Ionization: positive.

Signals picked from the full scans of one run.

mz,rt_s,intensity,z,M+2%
588.547,870,2.1e1,-,-
355.279,870,1.8e1,-,-
483.276,870,1.5e1,-,-
313.896,870,1.3e1,-,-
536.516,870,2.3e1,-,-
540.411,870,1.0e1,-,-
302.970,871,1.6e1,-,-
284.911,871,1.6e1,-,-
110.014,871,1.5e1,-,-
537.508,871,1.1e1,-,-
313.275,871,2.7e1,-,-
448.245,871,2.5e1,-,-
522.505,871,2.4e1,-,-
468.454,871,2.3e1,-,-
578.548,871,2.3e1,-,-
648.643,871,2.2e1,-,-
243.884,872,5.4e1,-,-
592.570,872,2.0e1,-,-
496.477,872,2.0e1,-,-
270.089,872,2.0e1,-,-
516.464,872,1.5e1,-,-
145.953,872,3.1e1,-,-
100.953,872,1.4e1,-,-
758.546,872,1.4e1,-,-
658.622,872,1.2e1,-,-
520.474,873,2.1e1,-,-
512.508,873,1.8e1,-,-
241.890,873,1.7e1,-,-
660.639,873,1.7e1,-,-
110.017,873,1.6e1,-,-
525.505,874,1.5e1,-,-
144.983,874,2.4e1,-,-
594.596,874,2.0e1,-,-
286.908,874,1.4e1,-,-
763.457,874,1.4e1,-,-
140.993,875,5.3e1,-,-
646.607,875,1.7e1,-,-
630.580,875,1.1e1,-,-
579.552,875,1.1e1,-,-
186.975,875,3.2e1,-,-
526.516,875,2.2e1,-,-
619.604,875,9.3e0,-,-
610.612,876,1.7e1,-,-
110.013,876,1.6e1,-,-
101.005,876,1.1e1,-,-
622.625,876,2.6e1,-,-
553.542,876,1.4e1,-,-
355.277,876,1.3e1,-,-
442.431,876,1.3e1,-,-
101.508,876,1.0e1,-,-
141.984,877,3.6e1,-,-
492.453,877,3.4e1,-,-
566.559,877,3.2e1,-,-
580.581,877,2.5e1,-,-
591.553,877,1.4e1,-,-
483.479,877,1.1e1,-,-
256.266,877,3.1e1,-,-
241.885,877,2.0e1,-,-
142.987,877,2.0e1,-,-
544.491,877,1.5e1,-,-
355.284,877,1.3e1,-,-
140.956,877,1.2e1,-,-
494.478,878,2.7e1,-,-
778.545,878,2.7e1,-,-
590.566,878,2.6e1,-,-
524.503,878,2.6e1,-,-
660.653,878,1.9e1,-,-
313.898,878,1.3e1,-,-
114.014,878,1.0e1,-,-
642.562,878,9.3e0,-,-
534.492,878,2.5e1,-,-
101.072,878,2.4e1,-,-
644.604,878,2.2e1,-,-
553.532,878,1.6e1,-,-
534.501,879,2.6e1,-,-
157.084,879,2.5e1,-,-
634.613,879,1.8e1,-,-
447.242,879,7.0e1,-,-
564.534,879,3.0e1,-,-
466.428,879,2.6e1,-,-
538.536,879,2.6e1,-,-
554.557,879,2.1e1,-,-
539.190,880,3.6e1,-,-
497.491,880,1.5e1,-,-
509.473,880,1.2e1,-,-
686.639,880,1.2e1,-,-
223.988,880,3.4e1,-,-
270.093,880,2.1e1,-,-
659.278,881,2.7e1,-,-
546.491,881,2.2e1,-,-
588.549,881,2.0e1,-,-
470.472,881,1.8e1,-,-
731.446,881,3.9e1,-,-
245.877,881,2.6e1,-,-
536.512,881,2.5e1,-,-
638.308,881,2.2e1,-,-
636.650,881,2.0e1,-,-
540.544,882,2.9e1,-,-
311.256,882,2.7e1,-,-
604.580,882,2.3e1,-,-
